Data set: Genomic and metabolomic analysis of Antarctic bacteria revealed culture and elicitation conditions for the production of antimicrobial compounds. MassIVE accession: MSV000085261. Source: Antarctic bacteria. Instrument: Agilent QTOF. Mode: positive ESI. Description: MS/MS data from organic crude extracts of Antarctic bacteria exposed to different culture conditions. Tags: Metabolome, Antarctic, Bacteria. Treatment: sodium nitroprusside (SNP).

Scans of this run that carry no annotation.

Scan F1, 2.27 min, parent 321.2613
85.1041 35
89.0589 100
107.0793 16
109.0973 44
115.0733 55
133.0836 75
168.0711 32
171.1284 37
177.1145 52
195.1227 63
221.1257 31
225.1650 37
239.8790 22
277.2266 10

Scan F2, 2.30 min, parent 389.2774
57.0680 100
131.1152 26
135.1202 23
147.0230 19
155.0885 16
157.0977 18
160.0721 16
188.0788 20
203.1120 17
205.0816 19
213.0251 31
255.0053 37
259.1675 23
261.1682 19

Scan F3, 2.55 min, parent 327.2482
57.0744 100
83.0859 69
95.0902 22
169.1055 48
274.1006 38
284.0745 33
296.1660 32
313.0501 50

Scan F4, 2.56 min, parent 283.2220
57.0721 13
67.0590 6
71.0931 5
82.0733 6
85.1043 42
89.0637 6
95.0917 16
111.1213 5
133.0915 7
188.0674 9
194.2026 10
229.2193 13
267.1592 5
283.2262 100

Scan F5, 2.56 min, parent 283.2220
55.0568 16
57.0387 44
57.0735 100
58.0441 15
67.0557 19
69.0746 18
71.0923 9
81.0770 6
93.0713 23
95.0893 14
108.0628 9
128.0664 6
153.0732 15
173.0918 10

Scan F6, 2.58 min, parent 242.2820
57.0677 13
71.0814 7
73.0258 1
74.9650 1
85.0972 12
86.1019 2
99.1174 1
242.2797 100

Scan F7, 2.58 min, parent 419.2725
71.0800 8
85.0975 3
87.0396 15
99.1145 4
117.0892 4
128.1433 2
133.0801 17
177.1055 3
187.0215 2
229.2095 6
333.1004 2
363.1654 5
376.2624 2
419.2712 100

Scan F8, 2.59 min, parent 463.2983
57.0671 99
71.0818 53
73.0229 38
85.0945 35
87.0400 100
89.0554 99
98.0254 49
112.0437 52
122.0559 52
135.1099 45
160.1046 47
172.0670 35
223.1144 48
463.2926 63

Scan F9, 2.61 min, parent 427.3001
427.3032 100

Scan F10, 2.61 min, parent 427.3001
57.0675 100
59.0576 66
69.0664 41
87.0401 26
97.0591 43
109.0946 40
147.0665 74
185.1356 61
193.0998 34
205.8100 44
235.0717 25
277.7977 25
329.0286 38
427.3063 60

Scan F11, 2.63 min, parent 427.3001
69.0674 100
71.0820 77
81.0696 61
105.0681 45
111.0404 85
111.1135 72
123.0854 49
129.0491 49
147.0630 82
147.0788 38
294.8811 99
368.8303 30
385.2351 29
425.4145 36

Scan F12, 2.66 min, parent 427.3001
129.0491 3
183.1002 3
238.1524 4
247.1751 2
353.8087 5
367.1996 2
383.3563 6
396.3460 1
401.2632 3
411.2356 3
411.3429 3
412.3147 3
413.3239 14
427.3027 100

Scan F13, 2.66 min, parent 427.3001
69.0667 4
71.0847 6
99.0418 3
105.0689 9
111.0402 3
126.0873 6
129.0534 3
173.0784 4
298.1518 4
346.1151 2
355.8358 3
367.1907 6
368.1799 4
427.3033 100

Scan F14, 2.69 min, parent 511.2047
57.0307 4
59.0436 14
59.0568 4
64.9751 3
89.0576 2
105.0680 7
106.0671 3
133.0888 3
153.0833 2
201.1432 3
221.1358 3
229.0936 7
425.0495 4
511.2090 100

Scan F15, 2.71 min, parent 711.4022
144.0744 1
191.0386 1
233.1734 5
283.2614 1
333.1592 1
357.7827 2
678.4393 1
693.6525 1
694.4280 1
695.5105 2
702.4995 2
703.5326 1
705.3312 4
711.4076 100

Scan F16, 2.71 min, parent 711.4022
59.0495 7
59.0574 9
192.9850 5
203.1401 5
277.0949 5
317.1630 7
333.1656 5
433.2093 6
460.2393 4
539.3096 4
557.3013 5
655.3481 6
684.4129 4
711.4058 100

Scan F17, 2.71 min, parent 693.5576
222.1342 1
262.1372 1
439.9801 1
447.2905 1
453.2632 1
633.4312 1
641.4644 1
657.3213 2
659.4129 1
678.4603 1
679.3925 1
690.1089 1
693.5604 100

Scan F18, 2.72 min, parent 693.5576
59.0506 4
100.0737 1
107.0836 1
174.9535 2
193.0824 3
201.0865 2
248.8515 1
249.1084 3
314.1273 3
401.2144 1
465.2076 1
507.0530 2
612.3214 5
693.5619 100

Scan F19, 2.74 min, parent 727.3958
59.0602 1
87.9272 1
242.2956 3
305.8967 2
459.3513 2
489.2116 2
599.3289 3
620.7723 3
620.9703 2
677.4518 2
710.5951 3
713.5901 2
716.8491 3
727.4025 100

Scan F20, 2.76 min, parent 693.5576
59.0622 1
195.0620 3
199.1346 1
222.0680 1
273.1222 1
310.2772 1
321.0849 1
500.2360 1
513.2987 1
557.5127 1
609.3146 1
619.0592 1
678.6623 2
693.5638 100

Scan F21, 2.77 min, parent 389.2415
120.0545 6
166.1621 4
208.1560 3
307.1925 3
371.2842 2
373.2495 3
389.2426 100

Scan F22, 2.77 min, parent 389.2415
57.0660 6
69.0716 5
72.0486 4
108.0784 8
129.0532 7
136.1171 13
166.0588 11
236.1617 7
280.1340 5
321.0375 5
333.1549 3
371.2159 4
375.1057 3
389.2437 100

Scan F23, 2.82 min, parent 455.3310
455.3365 100

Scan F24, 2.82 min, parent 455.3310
455.3359 100

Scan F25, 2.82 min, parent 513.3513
106.9827 7
143.9211 3
271.0511 1
273.2187 3
320.2368 4
355.0752 2
369.3150 1
455.3436 3
455.3925 4
456.3257 3
456.3614 1
510.7191 3
511.2506 3
513.3563 100

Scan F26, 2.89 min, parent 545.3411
127.1472 10
228.1409 4
242.1766 6
265.0990 3
397.2958 4
406.2000 3
531.4290 2
545.3467 100

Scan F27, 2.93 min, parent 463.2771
111.0166 4
134.0737 5
137.0526 3
239.1507 9
271.2695 2
355.2338 1
394.2075 2
405.3191 7
405.6573 1
434.2315 1
445.4064 4
449.3811 5
450.3965 2
463.2829 100

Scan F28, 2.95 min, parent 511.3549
335.2222 2
371.2719 1
395.2522 2
408.1312 1
427.3319 1
493.2763 2
508.3779 1
508.6918 1
511.3612 100

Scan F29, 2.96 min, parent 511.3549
140.0409 13
228.1539 33
233.0837 16
240.0961 16
253.1989 24
310.3095 18
341.3131 12
349.2939 14
366.3628 25
395.2319 26
421.1707 16
465.2484 13
478.3213 17
511.3576 100

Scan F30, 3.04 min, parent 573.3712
111.0177 8
390.3588 2
391.3026 6
458.0094 9
504.4792 4
557.5538 3
571.1970 1
573.3714 100
